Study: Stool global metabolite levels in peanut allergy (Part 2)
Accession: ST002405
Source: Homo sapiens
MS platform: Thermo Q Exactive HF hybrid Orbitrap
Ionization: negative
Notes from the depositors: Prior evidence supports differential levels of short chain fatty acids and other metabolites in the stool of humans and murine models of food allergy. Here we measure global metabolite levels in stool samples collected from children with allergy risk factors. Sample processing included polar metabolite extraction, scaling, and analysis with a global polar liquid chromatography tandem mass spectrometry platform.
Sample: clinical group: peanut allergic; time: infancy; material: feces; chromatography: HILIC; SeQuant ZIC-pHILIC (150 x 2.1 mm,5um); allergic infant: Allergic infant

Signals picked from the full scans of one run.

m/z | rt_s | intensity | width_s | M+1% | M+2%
188.9622 | 702 | 1.0e5 | 13 | - | -
453.1010 | 702 | 5.8e4 | 12 | - | -
462.0920 | 702 | 4.6e4 | 18 | - | -
202.0028 | 702 | 4.5e4 | 18 | - | -
310.0860 | 702 | 4.1e4 | 41 | - | -
266.0879 | 702 | 4.1e4 | 13 | - | -
130.0501 | 703 | 1.8e5 | 31 | - | -
222.9774 | 703 | 1.6e5 | 12 | - | -
327.0931 | 703 | 1.2e5 | 22 | - | -
127.0757 | 703 | 1.1e5 | 11 | - | -
196.0246 | 703 | 8.6e4 | 15 | - | -
423.0909 | 703 | 8.5e4 | 10 | - | -
147.0424 | 703 | 6.4e4 | 11 | - | -
198.0402 | 703 | 5.1e4 | 11 | - | -
190.0351 | 703 | 4.8e4 | 9 | - | -
411.0910 | 703 | 4.8e4 | 11 | - | -
236.0773 | 703 | 4.7e4 | 25 | - | -
293.0991 | 703 | 4.5e4 | 11 | - | -
155.0343 | 703 | 4.4e4 | 23 | - | -
280.0203 | 705 | 9.8e4 | 13 | - | -
113.0235 | 705 | 7.4e4 | 8 | - | -
76.9689 | 705 | 7.2e4 | 31 | - | -
446.1512 | 705 | 4.5e4 | 12 | - | -
199.0246 | 705 | 4.4e4 | 22 | - | -
315.0811 | 706 | 1.5e5 | 13 | - | -
231.0619 | 706 | 1.4e5 | 15 | - | -
241.0464 | 706 | 1.1e5 | 12 | - | -
94.9958 | 706 | 6.2e4 | 22 | - | -
122.0017 | 706 | 6.1e4 | 8 | - | -
321.0825 | 706 | 5.7e4 | 22 | - | -
310.0932 | 706 | 5.5e4 | 15 | - | -
222.0437 | 706 | 4.7e4 | 16 | - | -
129.0187 | 706 | 4.2e4 | 22 | - | -
213.0512 | 708 | 8.0e4 | 13 | - | -
129.0550 | 708 | 6.8e4 | 19 | - | -
233.0662 | 708 | 5.8e4 | 32 | - | -
304.0672 | 708 | 4.3e4 | 16 | - | -
205.0713 | 709 | 2.4e5 | 15 | 5 | -
130.0504 | 709 | 1.9e5 | 22 | - | -
143.0343 | 709 | 1.8e5 | 9 | - | -
163.0242 | 709 | 1.6e5 | 27 | - | -
174.0811 | 709 | 1.6e5 | 8 | - | -
102.0733 | 709 | 1.4e5 | 8 | - | -
87.0441 | 709 | 1.3e5 | 38 | - | -
121.0287 | 709 | 1.3e5 | 27 | - | -
173.9978 | 709 | 1.2e5 | 11 | - | -
115.0756 | 709 | 1.1e5 | 16 | - | -
274.0567 | 709 | 1.0e5 | 17 | - | -
182.0453 | 709 | 7.6e4 | 15 | - | -
250.0579 | 709 | 6.8e4 | 17 | - | -
391.0881 | 709 | 4.7e4 | 16 | - | -
279.0719 | 711 | 3.0e5 | 18 | 14 | -
138.0189 | 711 | 2.0e5 | 36 | - | -
159.0292 | 711 | 1.7e5 | 14 | - | -
305.0513 | 711 | 1.6e5 | 41 | - | -
259.0459 | 711 | 1.3e5 | 22 | - | -
246.0439 | 711 | 1.2e5 | 19 | - | -
171.1385 | 711 | 7.3e4 | 33 | - | -
333.0825 | 711 | 5.6e4 | 22 | - | -
111.0063 | 711 | 5.1e4 | 8 | - | -
131.0706 | 711 | 5.0e4 | 24 | - | -
162.0402 | 711 | 5.0e4 | 17 | - | -
137.0237 | 711 | 4.7e4 | 26 | - | -
103.9980 | 711 | 4.2e4 | 11 | - | -
112.0393 | 711 | 4.2e4 | 15 | - | -
409.0985 | 711 | 4.2e4 | 21 | - | -
102.0367 | 712 | 1.7e5 | 7 | - | -
146.0774 | 712 | 1.7e5 | 4 | - | -
125.0237 | 712 | 7.9e4 | 15 | - | -
148.0500 | 712 | 6.0e4 | 9 | - | -
94.9632 | 712 | 6.0e4 | 14 | - | -
186.9789 | 712 | 5.6e4 | 15 | - | -
245.0774 | 712 | 5.0e4 | 9 | - | -
93.0176 | 712 | 4.7e4 | 8 | - | -
122.0236 | 712 | 4.4e4 | 15 | - | -
276.0724 | 712 | 4.2e4 | 17 | - | -
89.0085 | 712 | 4.1e4 | 23 | - | -
102.0737 | 714 | 2.5e5 | 6 | - | -
116.0934 | 714 | 2.0e5 | 12 | - | -
278.0879 | 714 | 1.3e5 | 21 | - | -
299.0983 | 714 | 1.2e5 | 23 | - | -
245.0665 | 714 | 9.9e4 | 17 | - | -
125.0233 | 714 | 7.8e4 | 23 | - | -
113.0235 | 714 | 7.4e4 | 11 | - | -
129.0550 | 714 | 6.6e4 | 14 | - | -
98.0239 | 714 | 5.4e4 | 6 | - | -
169.0135 | 714 | 4.3e4 | 12 | - | -
130.0865 | 715 | 2.2e5 | 15 | - | -
245.0335 | 715 | 2.1e5 | 17 | - | -
204.0509 | 715 | 2.0e5 | 22 | - | -
87.0076 | 715 | 1.3e5 | 38 | - | -
127.0757 | 715 | 1.1e5 | 24 | - | -
249.0976 | 715 | 9.3e4 | 24 | - | -
181.0136 | 715 | 8.1e4 | 25 | - | -
387.0930 | 715 | 6.2e4 | 35 | - | -
133.0326 | 715 | 6.0e4 | 4 | - | -
121.0498 | 715 | 6.0e4 | 19 | - | -
432.1745 | 715 | 5.3e4 | 11 | - | -
99.0441 | 715 | 5.0e4 | 12 | - | -
142.0502 | 717 | 6.8e4 | 17 | - | -
289.0563 | 717 | 5.0e4 | 24 | - | -
185.0450 | 717 | 4.7e4 | 18 | - | -
193.0170 | 718 | 2.4e5 | 24 | - | -
102.0733 | 718 | 2.0e5 | 8 | - | -
114.0551 | 718 | 8.9e4 | 27 | - | -
80.0107 | 718 | 7.4e4 | 81 | - | -
115.0391 | 718 | 7.2e4 | 19 | - | -
123.9014 | 718 | 6.6e4 | 28 | - | -
166.9566 | 718 | 5.9e4 | 10 | - | -
90.0266 | 718 | 5.5e4 | 25 | - | -
132.0565 | 718 | 5.2e4 | 14 | - | -
103.9980 | 718 | 4.4e4 | 18 | - | -
234.0617 | 720 | 2.3e5 | 26 | - | -
87.0078 | 720 | 2.0e5 | 15 | - | -
264.1089 | 720 | 1.7e5 | 17 | - | -
151.0393 | 720 | 9.6e4 | 19 | - | -
154.0113 | 720 | 8.7e4 | 11 | - | -
160.0609 | 720 | 8.2e4 | 14 | - | -
205.0347 | 720 | 5.9e4 | 22 | - | -
321.1300 | 720 | 5.1e4 | 14 | - | -
300.3468 | 720 | 4.7e4 | 26 | - | -
274.1044 | 720 | 4.1e4 | 11 | - | -
116.0483 | 721 | 1.6e5 | 6 | - | -
143.0708 | 721 | 8.4e4 | 24 | - | -
122.0240 | 721 | 6.6e4 | 11 | - | -
113.0236 | 721 | 6.1e4 | 10 | - | -
131.0705 | 721 | 5.9e4 | 16 | - | -
111.0190 | 721 | 5.5e4 | 11 | - | -
129.0551 | 721 | 5.3e4 | 15 | - | -
303.0721 | 721 | 5.3e4 | 19 | - | -
149.0449 | 721 | 5.1e4 | 16 | - | -
132.0015 | 721 | 5.0e4 | 11 | - | -
161.0079 | 721 | 4.7e4 | 19 | - | -
91.0388 | 721 | 4.5e4 | 18 | - | -
156.0296 | 723 | 2.5e5 | 16 | - | -
90.9703 | 723 | 2.4e5 | 85 | - | -
308.0987 | 723 | 8.4e4 | 16 | - | -
166.0141 | 724 | 1.5e5 | 17 | - | -
163.0063 | 724 | 9.6e4 | 14 | - | -
269.0666 | 724 | 7.4e4 | 20 | - | -
297.0978 | 724 | 7.4e4 | 13 | - | -
112.0393 | 724 | 4.1e4 | 17 | - | -
277.0563 | 726 | 1.6e5 | 26 | - | -
176.0559 | 726 | 1.5e5 | 22 | - | -
291.1674 | 726 | 9.5e4 | 13 | - | -
239.0559 | 726 | 8.7e4 | 12 | - | -
142.0504 | 726 | 7.5e4 | 15 | - | -
87.0442 | 726 | 7.5e4 | 14 | - | -
123.9012 | 726 | 6.2e4 | 11 | - | -
293.0512 | 726 | 6.0e4 | 32 | - | -
231.0508 | 726 | 6.0e4 | 14 | - | -
203.0015 | 726 | 4.3e4 | 12 | - | -
108.0415 | 728 | 1.0e5 | 11 | - | -
224.0231 | 728 | 9.1e4 | 9 | - | -
329.0876 | 728 | 7.7e4 | 37 | - | -
264.0725 | 728 | 6.8e4 | 14 | - | -
173.0492 | 728 | 6.2e4 | 10 | - | -
307.1147 | 728 | 5.8e4 | 9 | - | -
248.0233 | 728 | 5.7e4 | 11 | - | -
117.0548 | 728 | 5.2e4 | 50 | - | -
168.0295 | 728 | 5.2e4 | 11 | - | -
405.1037 | 728 | 4.5e4 | 9 | - | -
303.0726 | 728 | 4.1e4 | 9 | - | -
278.1245 | 730 | 4.7e4 | 12 | - | -
111.0079 | 731 | 1.6e5 | 14 | - | -
211.0246 | 731 | 1.6e5 | 14 | - | -
171.1385 | 731 | 6.1e4 | 20 | - | -
121.0498 | 731 | 6.1e4 | 12 | - | -
275.0386 | 731 | 5.5e4 | 12 | - | -
80.0105 | 731 | 5.2e4 | 12 | - | -
273.0619 | 731 | 5.1e4 | 15 | - | -
113.0236 | 731 | 4.5e4 | 7 | - | -
233.1546 | 731 | 4.2e4 | 21 | - | -
223.0454 | 732 | 1.6e5 | 20 | - | -
383.0832 | 732 | 1.3e5 | 18 | - | -
154.9978 | 732 | 7.4e4 | 12 | - | -
162.0762 | 732 | 5.3e4 | 12 | - | -
130.0216 | 734 | 1.5e5 | 6 | - | -
247.0935 | 734 | 8.6e4 | 11 | - | -
95.9791 | 734 | 7.8e4 | 15 | - | -
75.0076 | 734 | 4.8e4 | 18 | - | -
342.1125 | 734 | 4.6e4 | 9 | - | -
325.1137 | 735 | 1.9e5 | 27 | - | -
134.9604 | 735 | 6.0e4 | 19 | - | -
131.0706 | 735 | 6.0e4 | 12 | - | -
425.0939 | 735 | 5.9e4 | 16 | - | -
251.0033 | 735 | 5.8e4 | 30 | - | -
105.9350 | 735 | 5.7e4 | 5 | - | -
96.9687 | 737 | 1.6e5 | 35 | - | -
127.0758 | 737 | 1.2e5 | 16 | - | -
115.0391 | 737 | 7.4e4 | 28 | - | -
130.0865 | 738 | 2.7e5 | 22 | - | -
119.0226 | 738 | 1.6e5 | 11 | - | -
292.1037 | 738 | 1.6e5 | 11 | - | -
131.0818 | 738 | 1.5e5 | 11 | - | -
635.2034 | 738 | 1.4e5 | 13 | - | -
163.0238 | 738 | 8.8e4 | 6 | - | -
401.0933 | 740 | 2.4e5 | 9 | - | -
99.0078 | 740 | 1.7e5 | 19 | - | -
129.5072 | 740 | 1.5e5 | 7 | - | -
